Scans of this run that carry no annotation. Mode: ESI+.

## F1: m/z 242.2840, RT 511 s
Dominant: 242.2821. Minor: 85.0995	109.1046.

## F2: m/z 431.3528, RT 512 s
Dominant: 98.9846. Minor: 116.9944	165.0936	429.3707	431.3480. Trace: 121.0627	137.0589	140.0091	149.0985	163.1136	165.0587	166.0900	167.0689	191.1076	193.0835	209.1470	219.1402	283.2722	311.2852	403.3574	413.3493	429.2809.

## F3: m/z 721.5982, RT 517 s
Dominant: 721.5952. Major: 311.2952. Minor: 171.1393	283.2597	312.2923. Trace: 87.0448	95.0874	108.0824	109.1031	118.0945	175.1316	199.1335	199.1673	204.1541	228.1414	233.1734	255.2319	272.1172	285.2705	314.2827	338.2538	719.4811.

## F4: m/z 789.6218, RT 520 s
Dominant: 789.6238. Minor: 117.0911. Trace: 99.0797	115.0743	118.0906	156.1024	175.1328	184.0738	233.1725	269.2404	281.2479	283.2635	290.1890	297.2788	309.2828	310.2751	325.2762	330.2312	785.6234	786.5675	786.6873	787.6729.

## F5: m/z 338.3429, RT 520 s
Dominant: 338.3380. Minor: 83.0858	84.0826	87.0469	95.0843	97.0657	99.0841	100.0724	111.1178	133.1015	135.1191	145.0687	145.0992	171.1385	187.1113	198.1902	248.2505	260.0633	303.2993	323.1633. Trace: 114.0287.

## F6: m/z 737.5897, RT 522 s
Dominant: 737.5928. Major: 283.2639	309.2789. Minor: 284.2686. Trace: 81.0301	108.0856	117.0928	136.0867	151.0772	175.1368	176.1327	177.0874	201.1558	204.1557	255.2274	310.2781	311.2942	364.8318	506.3459	613.4516	731.1260	735.4403.

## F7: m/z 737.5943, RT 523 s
Dominant: 283.2627	309.2789	737.5916. Minor: 284.2640. Trace: 81.0707	87.0430	91.0593	108.0852	117.0898	135.1136	154.1032	159.1131	216.1164	219.1735	227.2013	268.1581	283.9995	310.2798	311.2987	507.3516	735.4559	735.5602.

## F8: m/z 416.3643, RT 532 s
Dominant: 151.0753	416.3636. Minor: 123.0801	137.0606	150.0671	152.0799	163.1130	177.0908	191.1055	205.1217. Trace: 83.0470	91.0559	95.0850	97.1033	135.0776	149.0969	163.0767	165.0912	178.1147	192.1166	275.1991	414.4021.

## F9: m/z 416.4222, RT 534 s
Dominant: 151.0966	416.4224. Major: 191.1336. Minor: 122.0898	123.0953	150.0884	152.1024	177.1161. Trace: 91.0637	124.1026	135.1009	145.1255	149.1167	159.1024	161.0828	161.1203	163.0990	173.1188	175.0968	191.2036	205.1548	219.1695.

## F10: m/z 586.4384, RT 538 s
Dominant: 418.2449	474.3166	530.3701	586.4407. Major: 226.0992	250.0659	306.1210	362.1849	419.2672	584.5105. Minor: 81.0729	133.0813	139.1448	230.0997	283.2621	300.1762	311.2848	363.2001	395.3935	476.3269	583.5313	584.4056.

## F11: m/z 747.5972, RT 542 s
Dominant: 199.1686	227.2003	283.2627	311.2952	745.5940. Major: 255.2315	284.2712	747.6005. Minor: 83.0868	89.0596	117.0889	191.1015	200.1747	228.2032	256.2402	299.2661	312.3010	313.2720	315.2483	701.4905. Trace: 129.9566	285.2728.

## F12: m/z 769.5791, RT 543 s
Dominant: 769.5812. Minor: 283.2627	297.2807	309.2841	311.2947. Trace: 87.0436	95.0843	131.0676	158.0928	193.1463	197.0077	201.1774	234.9955	269.2484	302.2117	307.2693	310.2939	318.9680	351.1425	355.3349	559.4656	597.4293.

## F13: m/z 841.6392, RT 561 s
Dominant: 841.6376. Trace: 89.0591	202.8017	255.2325	256.2363	257.2249	283.2622	284.2686	308.2341	311.2876	312.3025	325.2779	343.2686	359.2907	463.3430	559.3884	613.4197	631.4441	837.5695	837.6877	839.5627	839.6730.

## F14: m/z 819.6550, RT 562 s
Dominant: 255.2310	283.2623. Minor: 227.1970	256.2344	284.2663	311.2930. Trace: 257.2413	299.2711	312.2955	313.2987	327.2796	583.3912.

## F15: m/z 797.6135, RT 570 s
Dominant: 797.6127. Minor: 264.2720. Trace: 133.0735	227.2068	255.2334	283.0963	283.2667	309.2937	313.3036	441.3857	496.3226	578.5277	579.3394	623.5171	629.4052	663.4572	666.2745	793.6589	793.7720	795.3240	795.4299.

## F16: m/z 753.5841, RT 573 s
Dominant: 753.5843. Trace: 81.0320	93.0839	115.0734	161.1320	171.1411	178.1638	182.1547	311.2966	312.2963	408.3025	521.3965	561.5372	567.7559	717.8738	733.6202	738.4555	743.7549	750.6281	750.6829	751.5018	751.5574.

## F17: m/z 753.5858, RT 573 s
Dominant: 753.5848. Trace: 89.0606	140.0790	195.1350	227.2022	231.2060	283.2658	309.3672	363.1613	452.2581	497.3487	506.2906	526.3875	675.9877	694.5671	734.0012	739.4323	745.4984	749.5360	750.4171	751.4664	751.5881.

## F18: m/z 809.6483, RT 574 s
Dominant: 809.6490. Trace: 117.0907	144.0487	169.1006	233.1825	283.2608	284.2625	286.2710	309.2789	311.2920	311.3206	312.2962	372.1823	412.1416	479.2207	502.7514	569.5984	632.6810	705.3158	806.7037	807.0712	807.5704.

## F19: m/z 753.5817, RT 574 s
Dominant: 753.5847. Trace: 197.1022	224.2041	227.2035	256.2319	284.2631	285.2710	311.3011	525.3945	629.2172	676.5591	710.7579	715.5654	739.9178	741.5455	746.2161	751.1500	751.4611.

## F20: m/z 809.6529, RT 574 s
Dominant: 809.6478. Trace: 89.0613	173.1547	227.2414	283.2257	283.2643	312.2889	626.2751	806.7220	807.5544.

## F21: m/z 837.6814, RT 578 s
Dominant: 837.6805. Trace: 160.1143	269.2462	311.0280	311.3063	312.2906	456.7791	528.4095	559.8507	689.1472	780.0636	829.2354	833.3224	833.6158	833.7087	834.7285	835.6618	835.7344	835.9858.

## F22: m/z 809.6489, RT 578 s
Dominant: 809.6498. Trace: 283.2678	284.2650	309.2729	311.2923	312.2999	335.2130	806.6968	807.5427.

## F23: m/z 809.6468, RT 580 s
Dominant: 809.6489. Trace: 87.0454	283.2629	309.2864	311.2948	710.7097	747.3021	805.6125	807.5380.

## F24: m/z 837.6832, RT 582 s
Dominant: 837.6795. Trace: 297.2908	311.2979	313.2980	522.9667	675.4972	748.6688	785.8340	833.7230	834.4690	834.7095	835.4426	835.5692	835.6609	835.7093.

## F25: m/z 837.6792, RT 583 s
Dominant: 837.6812. Trace: 283.2648	312.2914	539.5179	554.3934	780.9768	820.5458	835.6536	835.6913.

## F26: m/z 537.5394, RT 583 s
Dominant: 282.2788	537.5409. Major: 281.2950	299.3063. Minor: 254.2555	271.2822	283.2877. Trace: 83.0848	201.1439	204.1844	300.2982	319.2317	444.3649.

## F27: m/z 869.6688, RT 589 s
Dominant: 869.6700. Minor: 283.2635. Trace: 255.2195	256.2394	281.2440	284.2651	311.2907	312.3011	357.2783	491.1947	508.8843	534.2397	542.1544	614.4307	642.4742	747.8885	865.6782	865.7381	865.8409	866.0719	866.7328	868.0882.

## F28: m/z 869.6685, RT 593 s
Dominant: 869.6684. Trace: 283.2599	284.2624	285.2728	311.2928	312.2949	491.2515	533.2496	534.2609	551.2541	564.2131	585.3945	592.2706	593.2752	594.2643	613.4224	826.9731	853.5392	865.7153	866.7327	867.6367	867.6844.

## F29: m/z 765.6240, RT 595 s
Dominant: 765.6210. Trace: 119.0829	167.0721	193.1376	214.1477	230.0001	236.2380	242.2446	310.2845	311.2956	313.0913	330.1475	365.1987	367.9641	421.2701	429.2361	520.5146	606.5743	665.2586	728.3585	762.4816	763.5217.

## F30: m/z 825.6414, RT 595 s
Dominant: 825.6422. Trace: 283.2615	284.2656	822.6937	823.6652.

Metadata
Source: Homo sapiens
MS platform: maXis
Extract: 90% ethanol-water
Material: feces (swab extract)
Title: AMG Veg 500 09222016
Repository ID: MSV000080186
